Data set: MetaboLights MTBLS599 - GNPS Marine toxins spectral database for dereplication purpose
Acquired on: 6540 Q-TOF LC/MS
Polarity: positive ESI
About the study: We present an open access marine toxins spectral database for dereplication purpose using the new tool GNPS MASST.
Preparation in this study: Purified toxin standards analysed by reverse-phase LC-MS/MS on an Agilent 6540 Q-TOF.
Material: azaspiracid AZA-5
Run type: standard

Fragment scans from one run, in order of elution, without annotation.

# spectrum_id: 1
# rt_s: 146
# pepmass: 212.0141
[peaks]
91.0537 | 190
90.9756 | 157
89.0589 | 127
81.0696 | 130
79.0538 | 188
77.0381 | 378
73.0279 | 123
67.0531 | 237
64.9266 | 461
62.9286 | 999
END

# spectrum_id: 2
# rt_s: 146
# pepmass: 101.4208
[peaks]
91.0531 | 118
90.9759 | 156
89.0592 | 103
81.0690 | 122
79.0538 | 202
77.0378 | 252
67.0539 | 163
65.0387 | 117
64.9270 | 399
62.9286 | 999
END

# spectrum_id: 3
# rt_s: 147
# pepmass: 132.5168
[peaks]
102.0907 | 100
93.0693 | 93
91.0540 | 193
89.0592 | 149
81.0688 | 102
79.0539 | 150
77.0382 | 339
67.0535 | 142
64.9265 | 404
62.9287 | 999
END

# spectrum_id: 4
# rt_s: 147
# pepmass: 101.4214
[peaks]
91.0544 | 148
90.9759 | 135
87.0441 | 113
81.0690 | 113
79.0536 | 171
77.0378 | 284
67.0536 | 170
65.0385 | 119
64.9264 | 406
62.9286 | 999
END

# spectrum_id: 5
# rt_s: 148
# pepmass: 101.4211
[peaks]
91.0539 | 189
87.0425 | 100
81.0695 | 139
79.0548 | 141
77.0382 | 282
69.0696 | 117
67.0534 | 162
65.0380 | 138
64.9269 | 390
62.9286 | 999
END

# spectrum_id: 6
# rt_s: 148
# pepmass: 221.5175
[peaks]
91.0539 | 201
90.9760 | 121
81.0701 | 137
79.0536 | 165
77.0380 | 377
73.0280 | 136
67.0533 | 140
65.0380 | 158
64.9273 | 336
62.9286 | 999
END

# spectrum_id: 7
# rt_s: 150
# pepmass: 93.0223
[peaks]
91.0530 | 163
89.0599 | 102
84.0794 | 103
81.0693 | 121
79.0540 | 192
77.0385 | 288
67.0534 | 171
65.0374 | 107
64.9266 | 406
62.9285 | 999
END

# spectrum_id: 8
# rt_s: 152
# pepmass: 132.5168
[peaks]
107.0853 | 120
91.0537 | 233
90.9771 | 128
89.0597 | 146
81.0690 | 187
79.0535 | 158
77.0383 | 437
67.0538 | 213
64.9268 | 437
62.9286 | 999
END

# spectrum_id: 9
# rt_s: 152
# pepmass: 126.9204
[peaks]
91.0539 | 223
90.9764 | 134
89.0592 | 147
81.0691 | 185
79.0531 | 194
77.0384 | 354
71.0491 | 107
67.0540 | 211
64.9266 | 398
62.9285 | 999
END

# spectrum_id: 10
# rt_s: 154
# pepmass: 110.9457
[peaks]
95.0848 | 130
91.0535 | 200
90.9763 | 140
81.0689 | 164
79.0543 | 150
77.0385 | 303
67.0536 | 197
65.0384 | 122
64.9268 | 423
62.9285 | 999
END

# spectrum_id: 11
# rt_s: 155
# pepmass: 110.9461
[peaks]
91.0540 | 228
90.9767 | 141
89.0584 | 150
87.0434 | 136
81.0694 | 214
79.0535 | 154
77.0381 | 387
67.0537 | 349
64.9264 | 520
62.9285 | 999
END

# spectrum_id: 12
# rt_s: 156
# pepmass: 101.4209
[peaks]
91.0532 | 189
89.0597 | 147
84.0806 | 130
81.0698 | 188
79.0536 | 151
77.0380 | 310
69.0693 | 137
67.0533 | 200
64.9266 | 403
62.9285 | 999
END

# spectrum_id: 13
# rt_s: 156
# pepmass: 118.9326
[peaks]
105.0692 | 137
91.0543 | 166
90.9759 | 171
81.0695 | 138
79.0536 | 220
77.0379 | 384
67.0537 | 167
65.0378 | 136
64.9271 | 365
62.9286 | 999
END

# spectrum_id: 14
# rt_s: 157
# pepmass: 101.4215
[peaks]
93.0697 | 145
91.0535 | 199
89.0592 | 160
81.0694 | 182
79.0532 | 194
77.0382 | 352
73.0280 | 136
67.0536 | 159
64.9269 | 501
62.9284 | 999
END

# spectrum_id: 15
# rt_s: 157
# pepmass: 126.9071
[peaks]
105.0585 | 133
91.0438 | 150
81.0615 | 205
79.0457 | 208
77.0306 | 439
73.0205 | 185
67.0467 | 153
65.0318 | 132
64.9205 | 576
62.9224 | 999
END

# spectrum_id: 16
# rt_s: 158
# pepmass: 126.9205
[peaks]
123.0790 | 151
91.0536 | 211
89.0591 | 153
87.0432 | 143
81.0697 | 159
79.0535 | 153
77.0384 | 321
67.0540 | 163
64.9270 | 427
62.9285 | 999
END

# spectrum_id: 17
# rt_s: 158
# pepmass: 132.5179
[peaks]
91.0536 | 180
90.9766 | 130
89.0585 | 102
81.0686 | 123
79.0534 | 159
77.0377 | 346
69.0693 | 109
67.0533 | 116
64.9268 | 476
62.9284 | 999
END

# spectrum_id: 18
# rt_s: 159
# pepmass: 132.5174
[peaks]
123.0799 | 161
105.0686 | 137
91.0536 | 198
89.0589 | 200
81.0695 | 252
79.0532 | 160
77.0383 | 313
67.0541 | 136
64.9268 | 384
62.9285 | 999
END

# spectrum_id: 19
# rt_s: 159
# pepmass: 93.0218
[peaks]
91.0534 | 191
89.0595 | 140
81.0688 | 177
79.0541 | 171
77.0381 | 294
73.0281 | 116
67.0535 | 133
65.0381 | 100
64.9266 | 345
62.9287 | 999
END

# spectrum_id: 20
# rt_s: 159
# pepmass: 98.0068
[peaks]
91.0543 | 233
90.9759 | 107
89.0593 | 217
87.0429 | 146
81.0689 | 104
79.0541 | 177
77.0383 | 201
67.0543 | 120
64.9268 | 441
62.9285 | 999
END

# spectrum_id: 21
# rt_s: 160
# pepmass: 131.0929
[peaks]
91.0535 | 260
90.9764 | 136
89.0596 | 172
79.0542 | 218
77.0380 | 316
73.0282 | 145
69.0698 | 142
67.0542 | 160
64.9268 | 397
62.9288 | 999
END

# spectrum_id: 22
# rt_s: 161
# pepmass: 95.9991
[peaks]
91.0540 | 178
90.9765 | 99
89.0598 | 139
81.0694 | 140
79.0534 | 168
77.0385 | 353
67.0540 | 210
65.0389 | 127
64.9267 | 417
62.9286 | 999
END

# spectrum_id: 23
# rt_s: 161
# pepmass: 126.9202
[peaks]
91.0535 | 189
89.0590 | 148
87.0437 | 148
81.0693 | 130
79.0540 | 182
77.0381 | 416
67.0536 | 158
65.0382 | 173
64.9270 | 478
62.9287 | 999
END

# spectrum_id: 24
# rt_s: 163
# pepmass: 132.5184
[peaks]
91.0539 | 186
89.0592 | 171
87.0443 | 90
79.0537 | 170
77.0384 | 252
71.0489 | 87
67.0534 | 142
65.0388 | 87
64.9269 | 352
62.9288 | 999
END

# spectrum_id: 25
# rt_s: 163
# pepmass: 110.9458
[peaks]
93.0684 | 109
91.0532 | 166
87.0438 | 124
81.0688 | 141
79.0543 | 162
77.0379 | 289
70.0650 | 113
67.0538 | 221
64.9273 | 369
62.9288 | 999
END

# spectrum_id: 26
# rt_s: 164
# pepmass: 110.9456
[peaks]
91.0535 | 160
90.9766 | 148
89.0594 | 129
81.0691 | 170
79.0537 | 177
77.0384 | 269
67.0541 | 124
65.0384 | 168
64.9269 | 453
62.9285 | 999
END

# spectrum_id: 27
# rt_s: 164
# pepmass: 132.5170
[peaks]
91.0540 | 213
90.9753 | 185
89.0591 | 118
81.0687 | 189
79.0537 | 176
77.0384 | 425
67.0536 | 148
65.0385 | 176
64.9266 | 462
62.9286 | 999
END

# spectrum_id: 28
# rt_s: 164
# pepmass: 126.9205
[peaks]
123.0789 | 130
91.0537 | 291
90.9768 | 141
81.0695 | 205
79.0540 | 147
77.0387 | 384
67.0537 | 187
65.0383 | 160
64.9267 | 440
62.9287 | 999
END

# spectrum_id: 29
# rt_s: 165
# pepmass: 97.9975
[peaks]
95.0760 | 100
91.0450 | 148
90.9680 | 99
81.0621 | 194
79.0462 | 127
77.0311 | 326
67.0474 | 209
65.0324 | 94
64.9207 | 351
62.9225 | 999
END

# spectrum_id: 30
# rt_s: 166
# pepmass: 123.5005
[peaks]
91.0534 | 213
89.0586 | 138
81.0690 | 262
79.0531 | 159
77.0380 | 376
73.0282 | 127
67.0545 | 128
65.0377 | 127
64.9266 | 408
62.9288 | 999
END

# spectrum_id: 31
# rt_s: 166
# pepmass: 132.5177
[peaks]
105.0704 | 115
91.0538 | 227
84.0798 | 118
81.0693 | 136
79.0537 | 153
77.0382 | 331
67.0532 | 195
65.0378 | 125
64.9269 | 450
62.9286 | 999
END

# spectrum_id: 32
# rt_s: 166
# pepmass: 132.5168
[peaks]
105.0692 | 145
91.0536 | 271
90.9760 | 145
89.0596 | 162
81.0692 | 140
79.0536 | 176
77.0385 | 233
67.0539 | 214
64.9269 | 401
62.9287 | 999
END

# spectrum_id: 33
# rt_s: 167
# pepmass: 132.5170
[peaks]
95.0849 | 108
93.0694 | 128
91.0537 | 223
89.0594 | 198
79.0547 | 173
77.0384 | 323
67.0539 | 187
65.0378 | 143
64.9270 | 462
62.9286 | 999
END

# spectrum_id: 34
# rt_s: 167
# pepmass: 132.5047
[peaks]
93.0605 | 107
91.0453 | 154
87.0353 | 120
81.0617 | 120
79.0466 | 187
77.0308 | 285
69.0632 | 90
67.0473 | 163
64.9208 | 443
62.9227 | 999
END

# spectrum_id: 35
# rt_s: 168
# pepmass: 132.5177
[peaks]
123.1151 | 98
91.0537 | 192
90.9761 | 102
89.0599 | 122
81.0690 | 153
79.0536 | 176
77.0380 | 209
67.0533 | 155
64.9269 | 376
62.9286 | 999
END

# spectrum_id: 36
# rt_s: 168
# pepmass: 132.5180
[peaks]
102.0909 | 134
91.0540 | 276
90.9755 | 126
89.0584 | 155
81.0685 | 160
79.0536 | 204
77.0384 | 301
67.0535 | 217
64.9270 | 472
62.9287 | 999
END

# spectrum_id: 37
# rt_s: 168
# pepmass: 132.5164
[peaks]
123.0794 | 138
95.0843 | 117
91.0539 | 234
89.0595 | 164
81.0697 | 135
79.0534 | 242
77.0380 | 394
67.0540 | 144
64.9268 | 500
62.9285 | 999
END

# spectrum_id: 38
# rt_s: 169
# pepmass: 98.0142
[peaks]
91.0536 | 243
90.9762 | 136
89.0590 | 137
81.0687 | 144
79.0533 | 138
77.0379 | 279
71.0495 | 115
67.0539 | 209
64.9265 | 355
62.9286 | 999
END

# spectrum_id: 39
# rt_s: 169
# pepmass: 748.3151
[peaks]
105.0688 | 178
93.0688 | 148
91.0533 | 324
87.0435 | 150
79.0535 | 188
77.0384 | 437
73.0282 | 127
67.0544 | 183
64.9270 | 489
62.9287 | 999
END

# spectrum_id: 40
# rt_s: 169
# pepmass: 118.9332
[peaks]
105.0692 | 111
91.0534 | 187
89.0586 | 131
81.0695 | 140
79.0535 | 142
77.0384 | 293
69.0686 | 126
67.0544 | 166
64.9269 | 412
62.9287 | 999
END

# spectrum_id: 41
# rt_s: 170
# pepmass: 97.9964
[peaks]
93.0598 | 102
91.0446 | 177
89.0496 | 156
81.0610 | 161
79.0460 | 213
77.0303 | 234
67.0469 | 196
65.0321 | 95
64.9203 | 408
62.9224 | 999
END

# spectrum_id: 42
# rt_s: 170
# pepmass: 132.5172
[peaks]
105.0705 | 175
102.0905 | 156
91.0538 | 304
89.0594 | 170
81.0697 | 170
79.0534 | 198
77.0380 | 290
67.0531 | 177
64.9270 | 468
62.9286 | 999
END

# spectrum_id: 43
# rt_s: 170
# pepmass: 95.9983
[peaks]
91.0540 | 204
90.9769 | 107
89.0595 | 113
81.0699 | 132
79.0541 | 178
77.0385 | 370
73.0284 | 100
67.0532 | 179
64.9267 | 403
62.9286 | 999
END

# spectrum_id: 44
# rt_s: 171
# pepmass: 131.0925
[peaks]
105.0694 | 151
102.0911 | 121
91.0541 | 153
89.0595 | 141
81.0691 | 161
79.0535 | 172
77.0383 | 298
67.0536 | 170
64.9268 | 443
62.9285 | 999
END

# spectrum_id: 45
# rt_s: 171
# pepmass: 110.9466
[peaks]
91.0539 | 221
90.9761 | 116
89.0597 | 125
81.0687 | 168
79.0542 | 182
77.0380 | 306
73.0285 | 142
67.0536 | 217
64.9268 | 492
62.9287 | 999
END

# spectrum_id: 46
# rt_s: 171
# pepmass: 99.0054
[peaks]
91.0537 | 155
90.9762 | 124
89.0590 | 137
87.0434 | 138
79.0538 | 171
77.0380 | 274
67.0541 | 156
65.0382 | 181
64.9266 | 354
62.9287 | 999
END

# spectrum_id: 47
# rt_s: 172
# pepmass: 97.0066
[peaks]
93.0694 | 155
91.0540 | 286
90.9763 | 125
89.0599 | 181
81.0690 | 178
77.0382 | 315
67.0537 | 276
65.0385 | 136
64.9268 | 354
62.9287 | 999
END

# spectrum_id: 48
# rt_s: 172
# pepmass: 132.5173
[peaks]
123.0793 | 110
93.0688 | 145
91.0538 | 234
90.9758 | 123
81.0696 | 170
79.0540 | 181
77.0387 | 233
67.0538 | 184
64.9270 | 439
62.9286 | 999
END

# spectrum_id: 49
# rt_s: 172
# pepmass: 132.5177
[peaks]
105.0685 | 105
95.0841 | 107
91.0541 | 183
90.9765 | 131
81.0699 | 116
79.0536 | 174
77.0382 | 338
67.0541 | 144
64.9269 | 373
62.9288 | 999
END

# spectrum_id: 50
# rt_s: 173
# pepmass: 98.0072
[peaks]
91.0531 | 268
89.0595 | 233
87.0436 | 134
81.0694 | 180
79.0539 | 225
77.0383 | 309
67.0537 | 227
65.0381 | 178
64.9269 | 490
62.9287 | 999
END

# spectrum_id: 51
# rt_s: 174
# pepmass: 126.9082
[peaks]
123.0676 | 136
91.0447 | 189
89.0508 | 147
81.0610 | 139
79.0453 | 180
77.0306 | 320
67.0470 | 172
65.0324 | 139
64.9203 | 446
62.9226 | 999
END

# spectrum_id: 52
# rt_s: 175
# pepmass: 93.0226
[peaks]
91.0534 | 267
89.0597 | 136
87.0435 | 138
81.0694 | 187
79.0541 | 116
77.0382 | 339
69.0698 | 122
67.0531 | 189
64.9268 | 386
62.9286 | 999
END

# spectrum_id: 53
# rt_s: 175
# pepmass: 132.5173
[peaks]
91.0534 | 197
90.9767 | 154
81.0699 | 126
79.0536 | 137
77.0375 | 322
73.0278 | 105
67.0538 | 161
65.0378 | 146
64.9267 | 323
62.9287 | 999
END

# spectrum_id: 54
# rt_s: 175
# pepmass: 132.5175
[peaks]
93.0689 | 110
91.0535 | 148
90.9761 | 121
89.0590 | 118
81.0693 | 142
79.0539 | 151
77.0383 | 240
67.0534 | 196
64.9268 | 367
62.9284 | 999
END

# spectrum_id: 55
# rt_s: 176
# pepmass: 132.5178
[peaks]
91.0537 | 193
89.0591 | 138
81.0693 | 129
79.0538 | 206
77.0377 | 258
73.0280 | 124
67.0539 | 166
65.0378 | 118
64.9264 | 374
62.9286 | 999
END

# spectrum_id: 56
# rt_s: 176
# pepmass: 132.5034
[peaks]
91.0446 | 165
90.9670 | 115
89.0506 | 124
81.0622 | 141
79.0457 | 137
77.0300 | 275
71.0410 | 112
67.0476 | 214
64.9204 | 520
62.9223 | 999
END

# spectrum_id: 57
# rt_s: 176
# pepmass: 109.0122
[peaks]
93.0692 | 104
91.0534 | 139
89.0588 | 148
81.0682 | 136
79.0539 | 245
77.0385 | 237
67.0539 | 125
65.0375 | 127
64.9268 | 377
62.9285 | 999
END

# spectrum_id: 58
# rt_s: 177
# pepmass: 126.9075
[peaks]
91.0450 | 125
90.9678 | 131
81.0617 | 115
79.0463 | 168
77.0311 | 256
71.0414 | 137
69.0628 | 119
67.0478 | 184
64.9207 | 413
62.9226 | 999
END

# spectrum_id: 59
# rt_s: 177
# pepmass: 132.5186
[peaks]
91.0535 | 209
89.0592 | 129
81.0687 | 150
79.0535 | 176
77.0383 | 276
69.0691 | 99
67.0537 | 162
65.0384 | 121
64.9267 | 373
62.9286 | 999
END

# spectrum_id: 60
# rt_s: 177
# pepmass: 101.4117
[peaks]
91.0455 | 242
89.0512 | 187
81.0621 | 158
79.0470 | 191
77.0316 | 247
71.0418 | 110
67.0477 | 135
65.0318 | 95
64.9208 | 451
62.9230 | 999
END
